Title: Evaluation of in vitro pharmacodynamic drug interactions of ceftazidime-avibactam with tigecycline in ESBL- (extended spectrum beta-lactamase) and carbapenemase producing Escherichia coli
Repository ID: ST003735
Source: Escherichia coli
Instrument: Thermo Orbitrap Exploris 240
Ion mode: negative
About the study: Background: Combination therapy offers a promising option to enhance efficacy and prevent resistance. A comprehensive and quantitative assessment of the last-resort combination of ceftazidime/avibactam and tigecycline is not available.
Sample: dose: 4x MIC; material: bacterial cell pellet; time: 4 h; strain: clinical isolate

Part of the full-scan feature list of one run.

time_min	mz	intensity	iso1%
12.57	152.9865	7.0e5	4
12.57	73.0296	4.6e5	-
12.57	336.8878	1.0e5	-
12.58	257.9750	1.1e5	-
12.61	61.0182	2.0e6	-
12.61	73.0296	4.4e5	-
12.61	352.8502	1.4e5	23
12.63	116.9287	2.7e5	-
12.63	180.9910	1.6e5	-
12.63	280.9162	8.4e4	-
12.64	272.8834	8.3e5	-
12.64	273.8833	1.6e5	19
12.64	350.8612	9.7e4	25
12.64	234.9139	7.9e4	-
12.65	195.9060	6.3e5	9
12.65	192.9116	1.9e5	-
12.65	217.0832	1.8e5	11
12.66	62.7835	9.2e4	-
12.67	268.9162	1.1e5	-
12.68	155.0020	5.1e5	-
12.68	431.1788	8.0e4	27
12.69	274.8724	6.7e5	-
12.69	134.8948	6.5e5	-
12.69	448.0046	2.3e5	-
12.69	545.9810	1.1e5	-
12.70	275.8723	1.1e5	-
12.70	523.9995	8.5e4	-
12.70	265.1481	8.0e4	-
12.71	61.0181	2.2e6	-
12.71	603.0037	2.2e5	13
12.71	356.1040	1.6e5	-
12.71	685.0065	1.4e5	18
12.71	133.9919	1.4e5	-
12.71	643.0248	8.0e4	-
12.71	463.9783	7.6e4	-
12.72	62.7838	9.0e5	-
12.72	587.0297	4.9e5	19
12.72	65.0146	2.0e5	-
12.72	296.0824	7.5e4	-
12.73	61.0182	2.1e6	-
12.74	96.9697	2.2e6	-
12.74	191.0200	1.3e6	6
12.74	134.8948	7.3e5	-
12.74	205.0355	2.8e5	8
12.74	168.9814	1.4e5	-
12.75	73.0296	4.9e5	-
12.75	259.0226	1.5e5	-
12.75	421.9706	1.1e5	22
12.77	618.0854	4.5e5	22
12.77	377.0344	8.1e4	-
12.78	179.0383	1.5e5	-
12.78	345.0081	8.5e4	-
12.79	147.0301	6.7e5	-
12.79	133.0144	6.1e5	-
12.79	73.0296	4.8e5	-
12.79	420.0222	3.0e5	10
12.79	404.0483	1.1e5	14
12.80	233.0781	9.2e5	8
12.80	134.0474	1.5e5	-
12.80	442.0040	1.0e5	-
12.81	61.0182	2.0e6	-
12.81	570.0829	1.0e5	13
12.81	274.1410	1.0e5	-
12.82	246.0276	2.6e5	-
12.83	246.0338	1.2e5	-
12.84	124.0197	2.4e5	-
12.85	156.9910	4.0e5	-
12.85	366.9902	9.4e4	-
12.85	284.9868	8.1e4	-
12.86	179.0383	1.5e5	-
12.86	248.0303	9.3e4	-
12.87	261.0382	1.7e6	6
12.87	96.9697	1.3e6	-
12.87	219.0624	2.4e5	8
12.87	269.0128	2.2e5	-
12.90	165.0195	3.4e5	11
12.90	121.0296	1.4e5	-
12.92	700.0771	1.3e5	25
12.93	678.0950	9.2e5	24
12.93	115.0038	8.0e5	-
12.93	339.0463	6.5e5	23
12.93	116.9287	3.4e5	-
12.93	349.5355	1.9e5	23
12.94	179.0383	1.3e5	-
12.96	259.0225	1.2e5	-
12.97	115.0038	1.3e6	4
12.97	71.0139	4.1e5	3
12.98	83.0251	4.1e5	-
12.98	106.0412	8.5e4	-
12.99	146.9661	4.6e5	-
13.01	179.0383	1.5e5	-
13.02	289.0332	5.0e5	8
13.03	129.0195	2.9e5	-
13.04	146.9661	5.1e5	-
13.05	61.0181	2.0e6	-
13.09	173.0093	1.6e6	6
13.09	156.9910	4.2e5	-
13.09	85.0295	2.2e5	-
13.10	362.0513	2.1e6	10
13.10	129.0195	6.8e5	5
13.10	111.0089	1.2e5	-
13.11	639.1087	6.6e5	24
13.11	189.0519	1.6e5	-
13.11	384.0332	1.2e5	12
13.12	203.0675	1.1e5	-
13.14	313.9312	2.0e5	-
13.14	232.9248	9.5e4	-
13.15	155.0019	5.7e5	-
13.15	242.1512	1.1e5	-
13.17	146.9661	5.2e5	-
13.18	235.9537	1.6e5	-
13.20	179.0383	1.6e5	-
13.23	89.0245	3.5e5	-
13.24	402.9955	1.2e6	9
13.24	423.0305	1.7e5	-
13.24	424.9775	1.1e5	-
13.27	89.0245	2.9e5	-
13.27	286.9121	1.3e5	-
13.29	146.9661	5.6e5	-
13.29	278.0006	1.6e5	-
13.29	179.0383	1.4e5	-
13.31	252.9787	7.6e4	-
13.32	61.0182	1.8e6	-
13.33	133.0144	5.4e5	-
13.34	156.9910	4.2e5	-
13.34	460.2053	1.9e5	21
13.36	155.0019	5.8e5	-
13.38	480.9823	1.1e5	-
13.39	156.9910	4.0e5	-
13.39	179.0383	1.4e5	-
13.39	210.9318	1.2e5	-
13.40	61.0182	1.9e6	-
13.40	553.2240	1.7e5	23
13.41	531.2422	1.7e6	21
13.41	189.0883	1.1e5	-
13.42	208.9347	3.0e5	-
13.43	96.9602	9.6e5	-
13.45	356.1721	9.3e4	-
13.47	116.9287	4.2e5	-
13.47	259.0225	4.0e5	7
13.47	233.0780	7.5e4	-
13.48	135.8949	1.1e5	-
13.49	61.0181	2.0e6	-
13.49	134.8948	1.1e6	-
13.49	191.0199	8.7e5	7
13.49	195.9060	6.2e5	8
13.49	174.9376	5.2e5	-
13.49	236.9530	4.8e5	3
13.49	136.8918	3.5e5	-
13.49	236.9881	3.5e5	4
13.49	205.0355	3.1e5	9
13.49	149.0093	3.0e5	-
13.49	192.9115	1.9e5	-
13.49	252.9149	1.6e5	-
13.49	216.9095	1.6e5	-
13.49	196.8950	1.4e5	-
13.49	133.9919	1.2e5	-
13.49	98.9560	1.2e5	-
13.49	822.6261	9.1e4	38
13.49	235.9917	9.1e4	-
13.49	265.1480	8.1e4	-
13.49	252.9831	8.0e4	-
13.49	196.9026	7.6e4	-
13.50	155.0019	6.0e5	-
13.50	138.9708	1.2e5	-
13.50	237.9530	7.5e4	-
13.51	136.8920	3.3e5	-
13.54	822.9607	9.1e4	-
13.56	61.0181	1.8e6	-
13.57	106.0412	9.0e4	-
13.58	386.0166	1.5e5	12
13.59	61.0182	1.8e6	-
13.60	141.0171	2.2e6	-
13.62	91.0302	8.0e4	-
13.64	588.0749	1.3e5	19
13.65	156.9910	3.7e5	-
13.65	258.0385	1.2e5	-
13.65	288.9091	7.7e4	-
13.67	146.9661	4.1e5	-
13.68	232.9248	1.0e5	-
13.72	313.9311	2.1e5	-
13.72	235.9537	1.7e5	-
13.73	184.9858	5.1e5	4
13.75	156.9910	4.0e5	-
13.75	278.0006	1.6e5	-
13.75	286.9121	1.5e5	-
13.76	83.0251	3.9e5	-
13.76	250.9817	1.9e5	-
13.77	210.9318	1.5e5	-
13.78	141.0170	2.1e6	-
13.79	89.0245	3.5e5	-
13.79	302.1471	7.6e4	-
13.80	179.0383	1.4e5	-
13.81	156.9910	3.8e5	-
13.82	61.0182	1.9e6	-
13.83	808.6225	2.8e5	105
13.84	155.0019	6.2e5	-
13.84	208.9347	3.7e5	-
13.84	794.6190	1.2e5	110
13.86	429.0882	4.0e5	-
